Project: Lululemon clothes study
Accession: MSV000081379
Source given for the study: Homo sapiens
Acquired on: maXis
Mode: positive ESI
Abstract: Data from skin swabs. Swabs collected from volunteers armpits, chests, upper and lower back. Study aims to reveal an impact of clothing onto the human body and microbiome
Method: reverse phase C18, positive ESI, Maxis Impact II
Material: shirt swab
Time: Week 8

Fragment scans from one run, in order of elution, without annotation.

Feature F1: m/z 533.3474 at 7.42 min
101.061[27] 115.108[20] 125.104[26] 125.133[23] 131.111[20] 133.086[36] 140.070[20] 173.155[23] 175.137[25] 177.114[23] 233.076[25] 325.267[23] 346.243[25] 395.732[21] 417.239[20] 421.255[22] 531.367[49] 533.354[100]

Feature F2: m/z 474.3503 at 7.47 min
81.031[32] 99.081[56] 101.097[15] 115.076[26] 117.091[57] 118.095[13] 157.122[100] 159.136[13] 175.131[69] 176.142[9] 215.163[35] 233.175[39] 234.181[10] 273.206[18] 349.254[14] 411.273[9] 429.284[23] 471.365[11]

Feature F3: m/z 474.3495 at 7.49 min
81.031[36] 99.081[100] 101.095[28] 115.075[43] 117.090[63] 157.122[92] 158.124[15] 173.120[13] 175.133[76] 215.163[43] 233.175[64] 251.185[14] 273.207[22] 291.214[43] 371.240[17] 389.289[16] 411.275[15] 471.367[24]

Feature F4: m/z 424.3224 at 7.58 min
81.031[12] 99.080[6] 101.096[9] 115.112[62] 116.116[9] 117.091[100] 118.095[9] 159.138[5] 173.153[55] 174.156[9] 175.133[66] 176.136[10] 231.159[4] 231.193[12] 233.174[30] 234.179[4] 291.216[14] 349.257[11]

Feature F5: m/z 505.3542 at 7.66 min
81.033[23] 99.081[31] 115.075[20] 117.091[55] 157.122[100] 158.126[14] 175.133[28] 206.139[11] 215.163[32] 233.173[17] 273.205[13] 291.218[10] 292.217[11] 411.272[11] 427.340[21] 429.283[12] 469.311[8] 487.322[10]

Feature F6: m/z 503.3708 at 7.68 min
81.031[19] 99.080[73] 101.095[18] 115.075[22] 117.091[100] 157.122[85] 158.124[15] 175.132[41] 176.134[16] 206.140[21] 215.163[27] 233.173[41] 291.216[19] 349.256[14] 371.237[12] 427.341[14] 465.342[14] 487.324[20]

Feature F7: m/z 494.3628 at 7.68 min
113.060[14] 115.074[25] 117.090[100] 141.168[17] 157.099[14] 157.122[50] 174.120[16] 175.132[75] 195.129[14] 233.175[37] 234.164[14] 234.185[25] 239.150[16] 257.102[15] 283.173[20] 291.213[14] 299.290[15] 349.250[14]

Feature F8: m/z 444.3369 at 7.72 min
99.079[6] 101.097[6] 115.076[8] 115.113[55] 116.116[7] 117.092[100] 118.095[11] 135.101[11] 173.154[29] 175.133[56] 176.134[7] 189.129[5] 233.175[33] 234.179[5] 251.193[5] 291.224[8] 349.262[6] 367.264[4]

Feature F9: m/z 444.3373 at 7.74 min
101.096[7] 115.075[9] 115.112[35] 116.078[5] 116.113[4] 117.091[100] 118.093[6] 135.101[6] 173.153[23] 174.155[6] 175.133[55] 176.137[5] 233.175[28] 234.174[5] 291.217[10] 309.228[6] 367.264[4] 425.319[4]

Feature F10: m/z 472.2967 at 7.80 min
115.111[48] 173.158[31] 175.122[40] 191.019[42] 207.018[37] 209.029[31] 217.145[43] 246.063[29] 249.038[40] 249.060[60] 251.056[51] 289.099[74] 305.088[33] 313.268[47] 365.144[30] 366.149[35] 367.149[32] 472.295[100]

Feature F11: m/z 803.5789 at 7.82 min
115.074[20] 115.113[86] 116.111[12] 117.090[48] 173.154[100] 174.159[41] 175.134[45] 176.134[12] 231.194[44] 233.176[32] 243.181[13] 249.209[15] 251.184[11] 255.157[19] 365.293[14] 407.302[12] 429.285[23] 601.422[11]

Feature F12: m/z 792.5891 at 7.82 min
99.084[22] 115.113[27] 117.092[53] 118.095[20] 135.105[23] 173.153[100] 175.133[62] 175.158[33] 190.914[20] 231.183[20] 234.178[20] 291.213[29] 295.130[18] 349.260[19] 408.319[18] 425.342[16] 466.351[24] 549.343[23]

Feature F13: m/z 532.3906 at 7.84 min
81.033[27] 99.080[52] 101.096[28] 115.077[46] 117.092[98] 157.123[100] 159.135[15] 175.134[61] 176.135[18] 215.164[48] 233.175[57] 273.206[15] 274.211[20] 291.217[26] 331.247[23] 371.238[33] 429.281[19] 487.328[16]

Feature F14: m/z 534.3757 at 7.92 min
81.048[24] 87.040[26] 101.096[22] 115.898[25] 117.090[100] 118.099[24] 157.120[80] 158.991[24] 162.968[22] 175.130[44] 191.166[23] 206.143[23] 215.132[22] 221.031[23] 231.165[29] 233.172[89] 291.211[40] 372.249[25]

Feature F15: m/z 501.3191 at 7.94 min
115.112[63] 156.134[26] 173.152[71] 189.005[33] 191.024[26] 209.036[29] 211.023[28] 247.049[49] 249.040[67] 249.064[26] 250.066[27] 279.079[24] 289.092[59] 309.096[29] 367.138[28] 423.182[28] 481.230[30] 501.319[100]

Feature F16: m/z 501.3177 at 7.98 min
115.111[87] 117.092[30] 173.008[24] 173.154[50] 175.133[38] 176.137[23] 191.023[30] 209.029[36] 233.175[28] 249.060[23] 263.057[25] 309.093[40] 344.140[28] 347.137[24] 362.148[29] 411.151[22] 423.183[24] 501.314[100]

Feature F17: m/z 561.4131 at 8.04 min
81.031[16] 81.069[10] 99.081[48] 101.096[16] 115.076[17] 117.091[70] 157.122[100] 158.126[13] 175.133[60] 215.162[43] 233.174[50] 251.185[14] 291.218[21] 295.184[13] 349.259[14] 353.227[21] 371.239[12] 545.362[11]

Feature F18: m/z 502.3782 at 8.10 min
99.081[6] 101.096[11] 115.077[14] 115.112[52] 116.115[8] 117.091[100] 118.095[12] 173.122[6] 173.154[65] 174.157[6] 175.133[71] 176.137[11] 231.192[8] 233.175[38] 234.180[13] 251.185[6] 291.216[23] 349.261[7]

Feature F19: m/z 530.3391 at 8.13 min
115.112[47] 117.093[20] 173.154[44] 191.020[28] 206.997[14] 209.031[29] 211.026[16] 233.066[22] 247.045[22] 249.047[24] 249.065[28] 251.057[15] 304.099[17] 329.173[14] 365.143[32] 405.182[18] 423.187[42] 530.338[100]

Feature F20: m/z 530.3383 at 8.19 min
115.111[45] 117.088[15] 173.154[28] 189.007[13] 191.021[22] 193.026[11] 204.999[14] 207.017[11] 209.031[14] 248.051[14] 249.062[16] 251.122[13] 305.085[11] 308.108[17] 349.137[13] 349.266[12] 363.142[11] 530.340[100]

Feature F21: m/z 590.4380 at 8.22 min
81.031[10] 99.081[50] 101.096[15] 115.076[22] 117.091[43] 157.122[100] 158.125[15] 175.131[46] 215.163[40] 216.163[9] 233.175[37] 235.156[11] 273.204[15] 291.215[26] 295.189[9] 349.257[12] 371.240[9] 429.279[13]

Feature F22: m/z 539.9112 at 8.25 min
81.031[33] 101.096[18] 115.076[14] 115.112[93] 116.117[18] 117.091[90] 173.154[100] 174.157[14] 175.133[62] 231.197[32] 232.197[12] 233.174[47] 234.177[14] 272.195[15] 291.216[19] 307.248[15] 349.262[12] 371.239[12]

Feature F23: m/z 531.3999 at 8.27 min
99.081[16] 101.097[31] 115.113[88] 116.117[13] 117.091[100] 118.095[15] 133.086[12] 135.105[9] 159.139[15] 173.153[94] 174.156[12] 175.134[81] 176.136[14] 231.192[12] 233.175[45] 291.216[20] 349.258[14] 425.311[7]

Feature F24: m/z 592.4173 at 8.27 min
81.034[55] 99.081[71] 101.099[37] 115.075[34] 117.093[69] 117.128[22] 127.079[22] 157.121[100] 175.132[41] 193.140[25] 215.165[32] 233.172[76] 264.183[22] 291.219[40] 371.238[32] 469.310[25] 571.340[22] 589.366[23]

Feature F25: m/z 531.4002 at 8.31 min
99.080[5] 101.096[7] 115.076[8] 115.112[50] 116.115[4] 117.091[100] 118.095[6] 173.154[36] 174.155[3] 175.133[50] 176.136[5] 231.196[4] 233.175[22] 234.178[3] 291.217[9] 309.228[4] 349.261[5]

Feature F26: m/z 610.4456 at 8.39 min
99.044[25] 99.081[55] 115.078[35] 117.090[53] 157.122[100] 158.132[25] 173.124[18] 175.133[55] 177.143[16] 215.164[19] 231.125[20] 233.173[43] 242.107[15] 292.234[16] 349.364[20] 359.181[15] 367.284[16] 553.374[15]

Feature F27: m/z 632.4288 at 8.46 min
115.115[44] 118.086[30] 171.984[31] 185.081[29] 214.153[44] 215.025[33] 219.029[29] 237.779[33] 243.028[30] 282.015[30] 371.218[29] 487.341[29] 523.352[30] 552.901[37] 581.355[33] 581.394[36] 630.393[41] 632.430[100]

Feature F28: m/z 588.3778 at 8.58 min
101.097[21] 115.073[49] 115.112[100] 117.092[98] 135.102[16] 159.136[15] 173.154[93] 175.134[76] 233.176[50] 234.177[20] 249.202[17] 306.092[20] 349.266[25] 407.303[17] 575.716[16] 579.395[15] 585.418[18] 588.375[68]

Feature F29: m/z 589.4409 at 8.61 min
99.081[11] 101.096[20] 108.085[8] 115.076[7] 115.112[53] 117.092[100] 118.095[9] 135.102[11] 173.154[77] 174.155[6] 175.132[78] 176.135[11] 193.140[6] 231.194[17] 233.174[51] 291.214[20] 309.229[6] 349.264[9]

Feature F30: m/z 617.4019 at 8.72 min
115.111[41] 116.120[23] 117.090[100] 173.153[75] 174.156[28] 175.132[52] 231.191[35] 233.174[33] 247.051[40] 249.062[37] 289.225[25] 291.218[38] 309.106[24] 349.267[25] 365.142[25] 407.291[27] 539.278[24] 617.402[69]

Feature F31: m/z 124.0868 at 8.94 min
107.062[11] 124.087[100]

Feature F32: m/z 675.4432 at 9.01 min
115.074[24] 115.112[38] 117.090[82] 133.084[24] 173.154[100] 175.129[40] 210.039[25] 231.199[29] 233.174[44] 235.111[26] 251.160[40] 261.139[34] 291.222[54] 309.698[26] 349.251[25] 365.282[24] 671.467[25] 675.449[60]

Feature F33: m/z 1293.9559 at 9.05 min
115.111[53] 117.091[24] 173.153[100] 175.134[20] 191.165[24] 231.197[50] 232.194[19] 249.207[29] 289.236[31] 291.218[22] 307.247[25] 347.280[20] 349.250[20] 365.289[23] 407.308[18] 463.350[20] 465.347[24] 1293.954[69]

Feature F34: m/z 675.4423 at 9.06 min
115.112[91] 117.091[50] 118.092[39] 173.152[100] 174.076[52] 175.131[31] 177.153[22] 191.016[22] 209.036[29] 231.194[33] 247.048[23] 249.067[42] 305.075[24] 349.259[27] 365.280[28] 671.972[27] 672.466[26] 675.445[47]

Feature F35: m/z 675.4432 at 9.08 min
115.111[45] 117.090[85] 173.154[100] 174.152[42] 175.133[52] 176.134[27] 189.008[25] 231.196[23] 233.172[53] 234.174[32] 247.047[22] 249.041[26] 251.169[28] 349.262[27] 407.294[23] 671.473[35] 671.978[36] 675.441[31]

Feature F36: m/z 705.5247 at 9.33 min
99.080[6] 101.097[11] 115.075[14] 115.111[63] 116.114[8] 117.090[100] 118.094[12] 157.124[8] 173.154[87] 174.157[10] 175.132[86] 176.137[10] 231.194[32] 233.174[46] 234.177[7] 291.217[24] 349.258[15] 407.300[13]

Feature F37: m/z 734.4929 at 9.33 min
115.076[41] 115.113[40] 117.089[44] 173.153[92] 175.113[24] 175.132[100] 231.197[33] 234.184[27] 249.066[29] 249.199[32] 291.217[43] 349.253[28] 396.267[25] 406.264[23] 407.300[31] 690.448[24] 731.025[36] 734.485[28]

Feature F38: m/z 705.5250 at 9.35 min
101.095[8] 115.076[12] 115.112[73] 116.116[8] 117.091[100] 118.093[12] 159.136[6] 173.153[88] 174.156[13] 175.133[58] 176.137[8] 231.195[10] 233.174[45] 234.175[7] 291.215[22] 349.255[6] 465.342[5] 523.378[4]

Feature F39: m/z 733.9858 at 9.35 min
101.094[28] 115.112[100] 117.092[65] 158.114[30] 173.149[71] 191.019[52] 231.058[26] 233.173[28] 252.070[26] 271.152[29] 289.196[27] 290.223[33] 377.300[31] 408.157[35] 703.930[30] 730.020[30] 730.503[28] 733.983[52]

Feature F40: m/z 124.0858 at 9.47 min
123.052[19] 123.088[23] 123.967[22] 124.086[100]

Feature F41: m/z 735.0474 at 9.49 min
99.081[10] 101.096[21] 115.112[59] 116.112[11] 117.091[100] 159.139[12] 173.116[21] 173.154[87] 174.158[18] 175.134[46] 176.142[12] 231.164[11] 231.196[14] 233.174[58] 234.179[13] 291.215[28] 349.263[12] 465.343[17]

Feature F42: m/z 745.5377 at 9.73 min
101.096[32] 115.112[100] 159.143[28] 173.152[32] 174.124[31] 175.134[23] 175.155[27] 214.152[25] 231.198[25] 272.197[73] 272.698[40] 289.237[29] 313.198[29] 357.280[23] 370.270[27] 465.318[25] 622.446[27] 743.535[25]

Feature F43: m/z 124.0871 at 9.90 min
123.039[14] 123.092[15] 124.040[15] 124.087[100] 124.166[5]

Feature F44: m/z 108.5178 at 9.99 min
77.000[41] 84.002[59] 84.901[62] 87.007[47] 88.023[52] 92.007[53] 96.008[52] 98.014[100] 100.030[45] 106.014[64] 107.017[33]

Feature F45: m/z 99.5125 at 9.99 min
74.940[29] 79.001[22] 79.018[36] 86.994[41] 88.005[58] 90.009[20] 97.008[41] 97.033[55] 98.008[100]
